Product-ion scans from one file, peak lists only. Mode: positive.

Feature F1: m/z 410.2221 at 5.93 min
79.022 (32), 92.025 (26), 92.031 (35), 351.185 (43), 369.196 (100), 387.206 (53)

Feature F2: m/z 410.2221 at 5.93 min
369.195 (100)

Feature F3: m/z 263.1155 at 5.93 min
61.011 (8), 62.019 (20), 79.022 (100), 84.960 (8), 92.027 (19), 152.952 (18), 154.967 (11), 170.962 (11), 198.957 (24), 221.949 (9), 229.075 (7)

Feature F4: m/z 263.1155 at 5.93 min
61.011 (6), 62.019 (14), 79.022 (100), 152.952 (14), 154.967 (10), 170.962 (11), 198.958 (19), 221.949 (8), 229.075 (8), 247.086 (7)

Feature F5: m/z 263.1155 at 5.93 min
62.019 (36), 79.022 (100), 152.952 (36), 154.967 (24), 170.962 (26), 180.984 (25), 198.957 (49), 221.949 (21)

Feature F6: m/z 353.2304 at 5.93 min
92.029 (8), 353.230 (100)

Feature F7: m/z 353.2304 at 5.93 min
92.027 (8), 353.230 (100)

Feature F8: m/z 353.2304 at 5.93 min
92.029 (23), 353.230 (100)

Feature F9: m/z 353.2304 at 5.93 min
92.027 (20), 353.229 (100)

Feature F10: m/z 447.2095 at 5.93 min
92.027 (13), 229.075 (24), 247.085 (21), 269.106 (16), 287.118 (13), 333.175 (13), 351.185 (23), 369.195 (100), 387.205 (57)

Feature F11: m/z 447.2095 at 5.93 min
229.076 (18), 351.185 (21), 369.195 (100), 387.205 (29)

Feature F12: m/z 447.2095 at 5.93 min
92.027 (17), 229.075 (24), 247.086 (22), 269.107 (17), 351.186 (37), 369.196 (100), 387.207 (74)

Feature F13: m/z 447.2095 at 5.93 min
92.031 (26), 269.105 (26), 369.195 (100)

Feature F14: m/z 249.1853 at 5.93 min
249.185 (100)

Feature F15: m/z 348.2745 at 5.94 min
92.028 (100)

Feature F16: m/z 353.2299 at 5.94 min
353.229 (100)

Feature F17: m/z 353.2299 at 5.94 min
353.228 (100)

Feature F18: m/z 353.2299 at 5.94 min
92.029 (48), 353.231 (100)

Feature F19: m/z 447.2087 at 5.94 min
369.197 (53), 387.204 (100)

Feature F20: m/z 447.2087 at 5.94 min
92.025 (57), 92.030 (71), 369.195 (100), 387.205 (64)

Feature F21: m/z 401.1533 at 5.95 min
92.028 (58), 401.152 (100)

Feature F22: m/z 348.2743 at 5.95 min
92.029 (100)

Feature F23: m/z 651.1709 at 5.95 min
417.095 (93), 651.168 (100)

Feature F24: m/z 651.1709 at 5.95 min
417.097 (100), 651.168 (89)

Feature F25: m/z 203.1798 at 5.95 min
203.180 (100)

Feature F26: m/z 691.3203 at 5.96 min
691.320 (100)

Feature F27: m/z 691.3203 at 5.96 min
249.029 (23), 381.072 (43), 495.103 (30), 513.112 (38), 691.322 (100)

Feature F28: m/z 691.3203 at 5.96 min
691.316 (100)

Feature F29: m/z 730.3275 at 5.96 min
495.102 (60), 691.315 (100)

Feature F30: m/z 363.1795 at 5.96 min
363.179 (100)

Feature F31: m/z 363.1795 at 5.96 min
215.105 (81), 243.101 (100)

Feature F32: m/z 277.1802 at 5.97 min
167.013 (100), 273.185 (53), 274.189 (11), 277.180 (28)

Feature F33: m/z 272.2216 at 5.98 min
272.222 (100)

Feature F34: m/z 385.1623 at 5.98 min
385.162 (100)

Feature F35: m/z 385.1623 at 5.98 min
92.025 (29), 385.162 (100)

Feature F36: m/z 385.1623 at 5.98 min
385.160 (100)

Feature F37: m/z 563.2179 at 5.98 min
563.218 (100)

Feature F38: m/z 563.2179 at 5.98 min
92.026 (14), 355.107 (100), 383.138 (97), 507.155 (86), 535.184 (81)

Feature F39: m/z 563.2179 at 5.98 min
92.028 (54), 355.108 (77), 383.138 (100), 507.156 (49), 535.186 (64)

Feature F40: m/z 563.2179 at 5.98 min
355.106 (78), 383.139 (100), 507.153 (41), 535.184 (61)

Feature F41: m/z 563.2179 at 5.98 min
92.027 (100), 355.107 (61)

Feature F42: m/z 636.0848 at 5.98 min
539.095 (100)

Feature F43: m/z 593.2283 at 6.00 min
593.229 (100)

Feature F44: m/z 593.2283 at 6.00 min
92.028 (80), 385.118 (71), 413.150 (100), 537.167 (48), 565.201 (86)

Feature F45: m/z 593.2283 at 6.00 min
92.027 (100), 413.149 (68), 441.176 (51)

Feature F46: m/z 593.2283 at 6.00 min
385.118 (64), 413.150 (100), 537.162 (51), 565.194 (73)

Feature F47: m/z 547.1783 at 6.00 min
255.111 (27), 271.084 (27), 273.104 (100), 274.105 (7), 444.173 (77), 445.171 (13), 482.150 (46), 483.155 (36), 484.158 (8), 485.158 (4), 519.138 (57), 520.143 (31), 521.145 (6), 547.178 (10)

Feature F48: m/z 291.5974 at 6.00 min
234.096 (7), 255.111 (27), 271.084 (27), 272.084 (3), 273.104 (100), 273.185 (87), 274.105 (7), 274.188 (18), 275.123 (19), 280.090 (7), 281.090 (7)

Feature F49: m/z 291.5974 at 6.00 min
56.965 (3), 79.022 (100), 134.979 (4), 152.989 (6), 192.046 (5), 227.085 (3), 241.082 (4), 250.087 (8), 271.084 (9), 280.090 (2)

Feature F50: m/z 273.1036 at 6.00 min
234.096 (7), 255.111 (27), 273.104 (100)

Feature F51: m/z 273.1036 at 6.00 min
56.966 (19), 69.071 (18), 79.022 (37), 134.979 (37), 152.990 (34), 165.091 (11), 192.046 (20), 203.107 (17), 217.123 (31), 218.080 (18), 227.084 (18), 231.139 (26), 241.082 (33), 250.088 (100)

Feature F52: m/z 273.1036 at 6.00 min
56.966 (14), 69.071 (11), 79.022 (33), 134.979 (24), 152.990 (38), 184.048 (10), 192.046 (23), 217.123 (16), 218.079 (12), 227.085 (19), 231.102 (10), 231.137 (12), 241.082 (29), 250.088 (100)

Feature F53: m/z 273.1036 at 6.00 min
56.966 (15), 69.071 (13), 79.022 (34), 134.979 (31), 152.990 (31), 192.045 (24), 203.107 (8), 217.122 (16), 218.079 (12), 227.085 (21), 231.102 (9), 231.138 (8), 241.082 (33), 250.087 (100)

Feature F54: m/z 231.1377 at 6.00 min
231.138 (100)

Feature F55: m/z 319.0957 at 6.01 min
280.089 (100), 281.085 (10), 290.094 (17), 291.094 (6), 319.096 (54)

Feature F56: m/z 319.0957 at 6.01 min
57.070 (2), 79.021 (11), 84.960 (49), 102.970 (6), 134.978 (2), 162.973 (32), 180.984 (100), 198.994 (18), 204.000 (5), 237.046 (3), 240.987 (42), 280.088 (8)

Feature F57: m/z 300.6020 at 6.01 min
56.965 (10), 57.071 (14), 62.019 (41), 79.022 (100), 84.960 (15), 177.043 (14), 180.984 (27), 221.948 (41), 229.055 (16), 237.047 (27), 239.960 (14), 280.091 (25)

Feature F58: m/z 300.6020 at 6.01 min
57.070 (20), 62.019 (49), 79.021 (100), 84.960 (15), 92.030 (13), 177.043 (18), 180.984 (21), 221.947 (49), 229.053 (13), 237.046 (23), 280.088 (43)

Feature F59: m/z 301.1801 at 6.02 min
301.180 (100)

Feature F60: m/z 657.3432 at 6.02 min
273.185 (6), 329.175 (51), 330.178 (11), 347.186 (100), 348.189 (23), 364.212 (19), 369.167 (9), 392.243 (4), 407.189 (10), 410.194 (5), 425.200 (37), 426.203 (10), 578.255 (5), 657.343 (16)

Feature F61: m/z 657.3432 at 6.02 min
69.071 (10), 197.096 (17), 215.107 (41), 223.112 (10), 225.128 (17), 231.138 (14), 259.097 (38), 267.175 (27), 273.185 (81), 283.170 (44), 285.185 (12), 301.180 (87), 311.220 (26), 329.175 (100)

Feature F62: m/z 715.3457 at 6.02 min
273.185 (6), 329.175 (56), 330.178 (11), 347.186 (100), 348.189 (23), 364.212 (19), 369.167 (9), 407.189 (10), 425.200 (37), 426.203 (10), 657.343 (16), 658.346 (7), 710.391 (13), 715.346 (14)

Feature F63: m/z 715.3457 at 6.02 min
92.027 (2), 369.168 (100)

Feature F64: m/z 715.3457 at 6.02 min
369.168 (100), 410.194 (2)

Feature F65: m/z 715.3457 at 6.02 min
369.168 (100), 410.194 (2)

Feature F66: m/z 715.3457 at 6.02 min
369.168 (100)

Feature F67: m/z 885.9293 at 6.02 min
329.175 (51), 330.178 (11), 347.186 (100), 348.189 (23), 364.212 (19), 369.167 (9), 407.189 (10), 425.200 (37), 426.203 (10), 657.343 (16), 658.346 (7), 710.391 (12), 715.346 (14), 885.929 (10)

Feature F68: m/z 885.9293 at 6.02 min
283.169 (9), 301.181 (16), 366.159 (27), 366.661 (11), 375.164 (26), 375.666 (10), 421.154 (13), 539.249 (100), 539.750 (78), 540.252 (16), 712.338 (11), 712.839 (14), 731.310 (19), 732.314 (9)

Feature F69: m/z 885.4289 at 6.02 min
329.175 (51), 330.178 (11), 347.186 (100), 348.189 (23), 364.212 (19), 369.167 (9), 407.189 (10), 425.200 (37), 426.203 (10), 657.343 (16), 658.346 (7), 710.391 (12), 715.346 (14), 885.429 (9)

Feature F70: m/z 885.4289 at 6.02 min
283.169 (7), 301.180 (10), 345.098 (25), 346.101 (10), 366.159 (20), 375.162 (18), 421.154 (11), 538.700 (7), 539.249 (100), 539.750 (41), 712.337 (15), 712.839 (10), 731.310 (19), 732.314 (9)

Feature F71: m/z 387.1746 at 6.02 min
351.215 (52), 382.223 (18), 387.175 (100)

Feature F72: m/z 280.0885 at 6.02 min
245.117 (32), 246.120 (5), 264.116 (17), 280.089 (100)

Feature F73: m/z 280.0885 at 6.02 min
79.021 (100), 92.029 (91)

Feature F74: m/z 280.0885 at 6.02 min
79.021 (100), 92.029 (70)

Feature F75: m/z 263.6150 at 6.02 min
245.117 (58), 246.120 (9), 263.615 (100)

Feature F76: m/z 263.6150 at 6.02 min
57.071 (26), 62.019 (23), 79.022 (100), 84.960 (16), 101.003 (21), 152.952 (32), 154.968 (16), 157.101 (15), 170.962 (23), 177.044 (16), 180.984 (30), 198.957 (26), 245.117 (14)

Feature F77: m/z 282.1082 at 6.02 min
282.108 (100)

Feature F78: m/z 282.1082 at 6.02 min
56.965 (3), 57.070 (2), 79.022 (8), 84.960 (70), 102.970 (12), 120.981 (2), 162.973 (29), 177.043 (2), 180.984 (100), 198.994 (18), 204.000 (5), 237.046 (2), 240.987 (15), 259.092 (3)

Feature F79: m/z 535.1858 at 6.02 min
535.186 (100)

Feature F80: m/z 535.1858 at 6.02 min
174.091 (52), 362.149 (45), 383.139 (100), 535.178 (35)

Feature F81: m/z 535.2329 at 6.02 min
535.233 (100)

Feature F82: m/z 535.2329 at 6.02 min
174.092 (52), 362.150 (57), 383.138 (100), 535.239 (33)

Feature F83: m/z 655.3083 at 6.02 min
640.805 (95), 641.806 (9), 648.792 (28), 649.792 (11), 655.308 (100)

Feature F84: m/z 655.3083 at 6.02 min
303.038 (99), 483.101 (100)

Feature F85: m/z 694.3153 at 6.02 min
303.040 (88), 441.092 (73), 483.102 (62), 655.310 (100), 655.803 (52)

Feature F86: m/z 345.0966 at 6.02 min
330.073 (63), 345.097 (100)

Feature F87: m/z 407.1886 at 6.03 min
273.104 (6), 273.185 (6), 285.185 (3), 329.175 (51), 330.178 (11), 347.186 (100), 348.189 (23), 349.191 (3), 364.212 (19), 365.216 (4), 369.167 (9), 388.212 (3), 392.243 (4), 407.189 (10)

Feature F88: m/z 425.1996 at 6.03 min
273.104 (6), 273.185 (6), 329.175 (51), 330.178 (11), 347.186 (100), 348.189 (23), 364.212 (19), 365.216 (4), 388.212 (3), 392.243 (4), 405.166 (4), 407.189 (10), 410.194 (5), 425.200 (37)

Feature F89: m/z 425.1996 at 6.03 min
63.998 (3), 79.022 (100), 215.107 (4), 225.127 (2), 231.102 (8), 241.123 (4), 259.097 (4), 267.175 (4), 273.185 (14), 283.170 (9), 301.180 (32), 329.175 (27), 347.185 (3), 405.166 (3)

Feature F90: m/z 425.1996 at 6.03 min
63.999 (4), 79.022 (100), 92.029 (2), 215.107 (4), 231.102 (7), 241.122 (4), 259.097 (3), 267.175 (4), 273.185 (14), 283.170 (10), 301.180 (31), 329.175 (27), 347.186 (4), 405.167 (3)

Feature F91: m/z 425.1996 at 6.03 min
63.999 (3), 79.022 (100), 215.107 (4), 231.102 (7), 231.137 (2), 241.123 (4), 259.098 (4), 267.175 (4), 273.185 (14), 283.169 (9), 301.180 (28), 329.175 (21), 347.186 (3), 405.167 (3)
